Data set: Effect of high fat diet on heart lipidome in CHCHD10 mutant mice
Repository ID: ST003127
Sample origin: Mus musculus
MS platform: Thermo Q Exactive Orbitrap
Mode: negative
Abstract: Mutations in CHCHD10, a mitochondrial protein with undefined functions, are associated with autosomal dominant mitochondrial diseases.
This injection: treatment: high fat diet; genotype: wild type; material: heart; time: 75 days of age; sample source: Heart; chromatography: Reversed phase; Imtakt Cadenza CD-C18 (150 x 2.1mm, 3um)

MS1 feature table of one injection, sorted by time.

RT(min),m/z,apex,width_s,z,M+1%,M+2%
20.76,910.6546,2.9e5,9,-,-,-
20.76,870.6223,2.6e5,14,1,60,27
20.76,819.6618,1.1e5,8,1,39,-
20.76,221.1547,1.1e5,33,-,-,-
20.76,800.6624,7.2e4,6,-,-,-
20.76,930.6336,6.9e4,12,-,-,-
20.76,970.5985,6.6e4,9,-,-,-
20.78,846.6679,6.0e5,9,-,-,-
20.78,1565.2350,2.9e5,7,1,75,-
20.78,814.6417,2.6e5,9,1,55,14
20.78,1515.2225,2.3e5,10,1,69,56
20.78,863.6893,2.3e5,9,1,46,-
20.78,1394.5499,6.7e4,6,-,-,-
20.80,883.6293,1.9e5,12,1,57,-
20.82,1163.7512,1.8e5,19,1,68,29
20.82,972.7407,1.6e5,13,-,-,-
20.82,883.6922,1.3e5,12,1,81,-
20.82,750.5812,8.4e4,14,1,58,-
20.82,979.5925,6.4e4,12,1,75,-
20.82,1395.0504,5.1e4,7,-,-,-
20.82,1382.0429,5.0e4,7,-,-,-
20.83,207.9178,1.6e5,10,-,-,-
20.83,1381.5420,8.3e4,5,-,-,-
20.83,945.6427,7.8e4,7,1,69,45
20.83,208.1686,7.3e4,10,-,-,-
20.83,987.7101,6.7e4,10,-,-,-
20.85,704.5612,4.5e5,7,1,21,-
20.85,915.6269,2.7e5,21,-,-,-
20.85,912.6715,2.0e5,13,1,59,-
20.85,961.6191,2.0e5,12,1,65,22
20.85,840.6570,1.5e5,11,1,46,-
20.85,976.5850,1.2e5,13,1,81,-
20.85,1018.5953,8.7e4,14,1,61,49
20.87,731.5796,5.7e5,12,1,24,7
20.87,967.6356,5.4e5,14,1,56,16
20.87,1215.7833,4.6e5,20,1,80,30
20.87,889.6190,2.7e5,14,1,50,38
20.87,1567.2496,1.9e5,13,1,80,45
20.87,894.6227,1.6e5,13,1,72,-
20.87,902.6579,1.3e5,14,-,-,-
20.87,973.7406,1.0e5,11,1,39,-
20.87,798.5642,8.3e4,13,-,-,-
20.87,816.5885,7.6e4,7,-,-,-
20.87,309.1710,7.1e4,34,-,-,-
20.89,807.6114,5.9e5,11,1,28,-
20.89,916.6378,5.8e5,15,1,51,17
20.89,782.5999,4.5e5,12,-,-,-
20.89,984.6257,2.0e5,14,1,52,17
20.89,870.6674,1.8e5,9,1,57,-
20.89,1029.6051,7.6e4,14,1,59,-
20.89,843.5905,6.3e4,13,-,-,-
20.91,983.6104,1.1e5,13,-,-,-
20.91,906.6097,7.5e4,16,1,48,53
20.93,849.5893,1.2e5,12,-,-,-
20.93,1035.6243,1.2e5,14,1,59,-
20.93,865.5714,1.2e5,9,-,-,-
20.93,792.5932,1.1e5,9,1,44,-
20.93,680.5447,8.8e4,8,-,-,-
20.93,603.5338,7.9e4,7,-,-,-
20.93,957.6061,7.6e4,15,1,62,-
20.93,604.5259,6.7e4,9,-,-,-
20.93,875.6021,4.8e4,9,-,-,-
20.95,886.6547,5.2e5,25,1,62,24
20.95,822.5659,3.2e5,11,1,46,-
20.95,839.5563,1.5e5,9,1,46,-
20.95,933.6295,1.2e5,12,1,71,-
20.95,817.5728,7.1e4,11,-,-,-
20.95,1052.6140,6.6e4,13,1,56,-
20.95,890.5502,6.5e4,11,1,71,-
20.95,1061.6401,6.4e4,11,-,-,-
20.95,1001.6145,5.8e4,9,-,-,-
20.95,932.6210,5.7e4,13,-,-,-
20.97,1211.7489,1.7e5,26,1,82,-
20.97,812.5435,9.0e4,21,-,-,-
20.97,954.6443,6.2e4,11,1,50,-
20.97,959.6452,5.5e4,13,-,-,-
20.97,838.5602,5.5e4,40,-,-,-
20.99,844.6516,4.1e5,18,1,51,-
20.99,769.6243,2.8e5,9,1,52,-
20.99,1031.7335,1.4e5,12,1,63,-
20.99,1010.6418,9.3e4,14,-,-,-
20.99,723.5796,5.5e4,19,-,-,-
21.01,703.5077,5.0e4,8,-,-,-
21.05,614.5292,5.9e5,8,1,39,32
21.05,692.5457,1.4e5,9,1,49,-
21.05,848.6184,1.4e5,8,-,-,-
21.05,737.5951,1.4e5,15,1,51,-
21.05,889.5699,8.7e4,11,-,-,-
21.05,866.5910,8.1e4,19,1,82,-
21.05,922.6931,5.1e4,8,-,-,-
21.07,798.6035,4.1e5,12,1,51,15
21.07,840.5759,3.8e5,9,1,62,21
21.07,676.5895,2.5e5,18,1,41,-
21.07,857.5674,1.9e5,11,1,48,12
21.07,872.5803,1.6e5,9,1,60,-
21.07,824.5774,1.1e5,15,1,54,-
21.07,726.5817,1.1e5,9,1,46,-
21.07,708.6164,1.0e5,9,1,43,-
21.07,908.5626,1.0e5,9,1,62,-
21.07,725.6063,9.5e4,8,1,46,-
21.07,835.5828,7.6e4,8,1,55,-
21.07,578.5516,6.3e4,8,-,-,-
21.07,946.6932,5.8e4,9,1,64,-
21.07,940.5680,5.6e4,9,-,-,-
21.07,1024.7396,5.2e4,11,1,87,-
21.07,976.5481,5.1e4,6,-,-,-
21.07,925.5549,5.0e4,8,1,70,-
21.09,656.5847,3.5e5,13,1,43,10
21.09,673.5746,3.4e5,15,1,55,10
21.09,814.5595,3.1e5,9,1,48,13
21.09,693.5796,1.9e5,21,1,50,16
21.09,831.5502,1.7e5,11,1,41,-
21.09,1463.9604,1.1e5,21,1,92,-
21.09,646.5558,1.1e5,15,1,51,33
21.09,907.6946,1.0e5,13,1,68,-
21.09,882.5471,9.8e4,9,1,51,-
21.09,809.5684,7.3e4,8,1,57,-
21.09,1036.7526,5.2e4,9,1,71,-
21.09,563.5515,5.2e4,8,-,-,-
21.11,723.5364,3.0e5,11,1,53,17
21.11,743.6086,2.2e5,9,1,49,-
21.11,896.6771,7.7e4,7,1,65,-
21.11,830.5425,6.4e4,11,-,-,-
21.11,899.5358,5.8e4,8,1,58,-
21.11,724.5761,4.9e4,17,-,-,-
21.13,822.6035,4.7e5,8,1,52,25
21.13,1004.7271,2.6e5,9,1,56,19
21.13,1180.7955,2.0e5,9,1,58,26
21.13,928.6820,1.2e5,12,1,30,-
21.13,920.6772,5.7e4,9,-,-,-
21.13,995.6644,5.5e4,11,-,-,-
21.17,871.6634,4.2e5,9,1,56,19
21.17,640.5449,3.7e5,9,-,-,-
21.17,718.5625,1.1e5,9,1,54,-
21.17,916.5684,6.3e4,24,1,58,-
21.19,871.6945,4.8e5,14,1,51,17
21.19,763.6106,1.6e5,14,1,44,-
21.19,922.6595,1.3e5,8,1,59,-
21.19,742.5771,1.2e5,11,1,39,-
21.19,792.5932,8.7e4,10,1,54,-
21.19,939.6838,8.1e4,19,1,42,-
21.19,889.6877,5.1e4,6,-,-,-
21.21,612.5577,2.2e5,7,1,42,-
21.21,901.6639,1.7e5,11,1,54,-
21.21,825.6212,5.9e4,11,-,-,-
21.21,666.5613,5.9e4,24,-,-,-
21.21,918.6556,5.3e4,11,-,-,-
21.23,877.7049,5.4e5,11,1,54,18
21.23,851.6682,1.1e5,10,1,23,-
21.23,789.6262,9.5e4,14,1,52,-
21.23,945.6927,6.5e4,11,-,-,-
21.23,894.6958,5.9e4,8,-,-,-
21.23,823.6470,5.5e4,13,-,-,-
21.25,896.6440,3.6e5,11,1,80,32
21.25,782.6531,8.6e4,8,1,46,-
21.25,964.6342,5.7e4,10,1,94,-
21.25,1081.7491,5.3e4,14,-,-,-
21.27,856.6239,2.5e5,10,1,54,69
21.27,947.6450,1.4e5,8,1,51,-
21.27,1015.6302,5.9e4,9,-,-,-
21.29,930.6543,4.7e5,11,1,52,15
21.29,981.6525,4.5e5,11,1,58,17
21.29,785.6497,3.4e5,10,1,44,-
21.29,903.6360,2.1e5,11,1,55,40
21.29,998.6424,2.1e5,11,1,48,18
21.29,1049.6400,1.4e5,12,1,64,15
21.29,929.6383,1.3e5,11,-,-,-
21.29,920.6275,1.0e5,12,1,46,-
21.29,975.6347,7.9e4,11,1,64,-
21.29,971.6229,7.5e4,12,1,67,-
21.29,1066.6283,7.5e4,9,1,47,-
21.29,988.6128,6.4e4,10,-,-,-
21.29,990.6037,6.1e4,10,1,65,-
21.29,1055.7347,5.9e4,14,1,83,-
21.29,1043.6245,5.7e4,8,1,64,-
21.29,1032.6208,5.2e4,8,1,70,-
21.29,675.6671,4.8e4,8,-,-,-
21.29,946.6309,4.7e4,10,-,-,-
21.31,986.7564,8.3e4,11,1,67,-
21.31,997.6277,8.1e4,11,-,-,-
21.31,211.4218,4.7e4,11,-,-,-
21.33,783.6120,1.2e5,11,1,27,-
21.33,922.6965,1.2e5,10,1,53,-
21.33,717.6012,1.1e5,10,1,57,-
21.33,700.6114,5.4e4,8,1,38,-
21.33,806.3732,5.3e4,11,-,-,-
21.35,634.8823,2.9e5,20,1,39,31
21.35,610.5418,1.5e5,19,1,46,-
21.35,891.5870,1.3e5,11,1,51,-
21.35,633.8862,1.3e5,22,-,-,-
21.35,1165.7679,1.3e5,18,1,79,27
21.35,706.5284,1.3e5,7,1,46,-
21.35,679.5089,1.2e5,8,1,49,36
21.35,632.8870,1.1e5,24,-,-,-
21.35,875.6877,8.1e4,6,-,-,-
21.35,600.8973,7.7e4,22,-,-,-
21.35,726.6283,7.5e4,12,1,62,-
21.35,271.0550,7.3e4,30,-,-,-
21.35,716.5974,6.9e4,12,-,-,-
21.35,601.8966,6.7e4,15,-,-,-
